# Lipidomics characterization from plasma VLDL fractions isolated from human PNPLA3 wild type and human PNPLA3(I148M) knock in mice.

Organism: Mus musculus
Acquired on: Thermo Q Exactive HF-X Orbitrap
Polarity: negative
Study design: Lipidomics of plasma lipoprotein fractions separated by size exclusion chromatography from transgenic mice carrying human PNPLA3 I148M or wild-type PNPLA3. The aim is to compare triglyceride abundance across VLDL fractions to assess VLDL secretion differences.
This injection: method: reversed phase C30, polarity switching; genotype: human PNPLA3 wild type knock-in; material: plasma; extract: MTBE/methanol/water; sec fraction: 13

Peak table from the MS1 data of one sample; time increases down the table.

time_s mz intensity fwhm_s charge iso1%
39 249.0096 9.8e4 10 - -
39 466.9449 6.0e4 50 - -
40 337.9064 1.8e5 32 - -
40 248.7300 8.7e4 7 - -
40 249.2139 6.3e4 7 - -
40 261.1205 5.7e4 27 - -
40 235.9332 4.9e4 11 - -
41 209.9265 9.0e4 7 - -
41 304.9147 4.9e4 4 - -
41 207.9759 4.8e4 13 - -
45 200.9191 6.1e4 13 - -
45 331.9733 5.7e4 32 - -
45 456.8983 5.2e4 31 - -
45 508.8937 4.9e4 4 - -
46 222.8978 8.1e4 39 - -
46 213.0557 5.4e4 4 - -
47 249.0022 1.9e5 66 - -
47 568.8931 5.5e4 48 - -
47 335.8918 4.8e4 13 - -
48 357.9047 5.4e4 45 - -
48 209.9267 1.3e5 4 - -
48 390.8726 9.4e4 7 - -
48 247.7944 5.4e4 9 - -
49 249.0146 6.0e4 11 - -
49 550.8810 5.0e4 9 - -
50 378.9331 9.5e4 24 - -
50 248.9373 9.4e4 13 - -
50 247.1055 5.3e4 9 - -
50 224.8952 5.2e4 13 - -
50 371.8764 5.1e4 18 - -
50 212.9790 5.1e4 46 - -
51 304.9145 5.7e4 9 - -
51 392.8199 5.2e4 27 - -
52 620.8648 7.3e4 51 - -
52 312.0430 5.1e4 5 - -
53 328.9044 5.3e4 22 - -
54 369.8786 9.3e4 23 - -
54 380.9313 4.9e4 17 - -
55 562.8750 1.6e5 24 - -
56 248.8277 5.6e4 12 - -
57 339.9047 1.0e5 32 - -
57 409.1084 1.1e5 6 - -
58 458.8951 6.8e4 38 - -
59 248.7300 8.2e4 33 - -
59 249.2144 6.6e4 12 - -
59 301.5272 6.4e4 5 - -
59 249.1192 5.8e4 51 - -
60 223.8391 2.0e5 4 - -
60 303.9140 1.9e5 5 - -
60 240.9287 1.9e5 4 - -
60 213.8729 1.6e5 4 - -
60 384.9360 1.5e5 9 - -
60 224.9773 1.4e5 8 - -
60 270.7985 1.4e5 4 - -
60 230.8998 1.4e5 4 - -
60 266.8045 1.3e5 4 - -
60 227.8941 1.3e5 4 - -
60 260.9163 1.2e5 9 - -
60 364.8783 1.0e5 8 - -
60 276.8329 7.4e4 4 - -
60 220.8711 6.9e4 5 - -
61 269.8445 2.0e5 4 - -
61 307.8980 2.0e5 4 - -
61 316.9609 2.0e5 8 - -
61 298.9427 1.7e5 10 - -
61 288.8591 1.6e5 4 - -
61 349.9455 1.6e5 4 - -
61 286.8622 1.6e5 4 - -
61 241.9945 1.6e5 6 - -
61 218.9653 1.3e5 6 - -
61 212.8491 1.2e5 4 - -
61 278.8299 1.1e5 5 - -
61 308.9165 9.4e4 7 - -
61 482.7928 5.5e4 8 - -
62 496.8687 1.3e5 15 - -
62 474.9268 7.7e4 16 - -
63 460.9107 1.3e5 13 - -
63 498.8662 7.0e4 14 - -
63 512.8809 6.4e4 17 - -
64 492.8746 1.4e5 15 - -
64 442.8946 8.2e4 15 - -
64 472.9307 7.3e4 7 - -
64 526.8357 6.8e4 18 - -
64 618.7678 6.1e4 5 - -
64 222.9783 6.1e4 15 - -
64 490.8243 5.1e4 7 - -
65 241.1446 1.0e5 14 - -
65 472.9346 6.8e4 12 - -
65 558.8121 6.7e4 7 - -
65 568.8407 6.7e4 11 - -
65 261.1206 6.5e4 55 - -
65 476.9234 6.2e4 10 - -
65 626.8002 5.4e4 8 - -
65 578.8704 4.8e4 6 - -
65 492.8221 4.8e4 9 - -
65 244.9083 1.8e5 14 - -
65 246.9058 1.7e5 13 - -
65 510.8833 1.5e5 14 - -
65 508.8880 1.3e5 14 - -
65 490.8779 5.3e4 11 - -
65 361.1511 5.1e4 9 - -
66 494.8718 1.6e5 17 - -
66 239.0926 1.5e5 9 - -
66 458.9136 1.3e5 13 - -
66 542.8494 1.1e5 15 - -
66 544.8459 8.0e4 13 - -
68 227.0715 1.8e5 9 1 21
68 528.8327 1.1e5 14 - -
68 462.9078 7.4e4 13 - -
68 250.9808 6.1e4 6 - -
69 225.0077 6.7e4 13 - -
69 550.9455 5.9e4 20 - -
69 546.8430 5.3e4 15 - -
69 576.8106 5.3e4 12 - -
70 206.8395 2.0e5 4 - -
70 231.9176 1.6e5 4 - -
70 223.8860 1.6e5 5 - -
70 203.7989 9.0e4 6 - -
70 200.8052 8.8e4 5 - -
70 361.9159 7.2e4 6 - -
70 538.9266 6.6e4 17 - -
70 343.9103 5.7e4 5 - -
70 320.9029 5.1e4 7 - -
70 235.9192 5.0e4 6 - -
71 211.0974 1.8e5 9 - -
71 329.1085 8.6e4 11 - -
71 238.0724 8.4e4 10 - -
71 411.1610 7.7e4 13 - -
71 228.1604 7.5e4 11 - -
71 224.9753 7.5e4 6 - -
71 359.9189 6.7e4 7 - -
71 229.0508 5.7e4 9 - -
71 306.1062 5.6e4 11 - -
71 333.1139 5.5e4 11 - -
71 221.0821 5.5e4 11 - -
71 492.8564 5.1e4 10 - -
71 253.0828 5.1e4 17 - -
72 305.1190 1.6e5 8 - -
72 248.8296 5.6e4 31 - -
72 212.9790 5.1e4 14 - -
72 452.9233 4.9e4 14 - -
72 514.9217 4.8e4 29 - -
73 239.0672 5.2e4 16 - -
73 517.2025 5.0e4 7 - -
74 258.1352 6.2e4 6 - -
74 229.1445 5.1e4 8 - -
74 261.1345 4.8e4 4 - -
75 550.8802 6.0e4 17 - -
75 249.0080 1.2e5 5 - -
75 295.1555 7.2e4 15 - -
75 568.8929 4.7e4 10 - -
76 409.1086 7.2e4 10 - -
77 213.0555 1.3e5 11 - -
77 253.1448 1.3e5 14 - -
77 249.2141 5.9e4 8 - -
78 201.1130 1.9e5 6 - -
78 538.9731 1.7e5 9 - -
78 322.9710 1.0e5 9 - -
78 324.9688 9.4e4 9 - -
78 348.8578 4.9e4 11 - -
79 249.9634 6.1e4 10 - -
80 248.9425 1.6e5 19 - -
80 248.8504 6.4e4 29 - -
81 248.9538 2.1e5 9 - -
81 215.1285 7.9e4 8 - -
81 226.8009 7.2e4 66 - -
81 246.8528 5.8e4 40 - -
81 312.0429 5.8e4 14 - -
81 229.0375 5.0e4 18 - -
81 534.9321 4.9e4 17 - -
82 224.9774 9.6e4 20 - -
82 212.9648 5.9e4 44 - -
83 248.9495 1.3e5 36 - -
83 333.0774 9.0e4 11 - -
83 227.0282 5.5e4 16 - -
84 343.9952 5.1e4 19 - -
84 221.1544 8.6e4 15 - -
84 215.0512 7.3e4 4 - -
85 281.0838 1.2e5 47 - -
85 236.1055 1.1e5 12 - -
85 306.1065 5.2e4 9 - -
86 282.0984 5.5e4 10 - -
86 235.1703 5.0e4 9 - -
87 242.0827 1.4e5 7 - -
87 317.0827 7.1e4 11 - -
88 409.1086 2.0e5 7 1 26
88 523.1017 1.9e5 8 - -
88 249.0062 1.5e5 9 - -
88 224.8034 9.5e4 126 - -
88 248.9368 6.9e4 4 - -
88 275.8797 5.2e4 28 - -
89 248.9448 1.4e5 8 - -
89 455.1149 5.2e4 8 - -
90 283.8562 2.1e5 4 - -
90 285.8536 1.1e5 19 - -
91 260.9160 4.7e4 22 - -
93 514.8941 5.3e4 6 - -
93 239.0672 4.9e4 16 - -
95 285.9092 4.8e4 8 - -
96 229.0374 5.0e4 6 - -
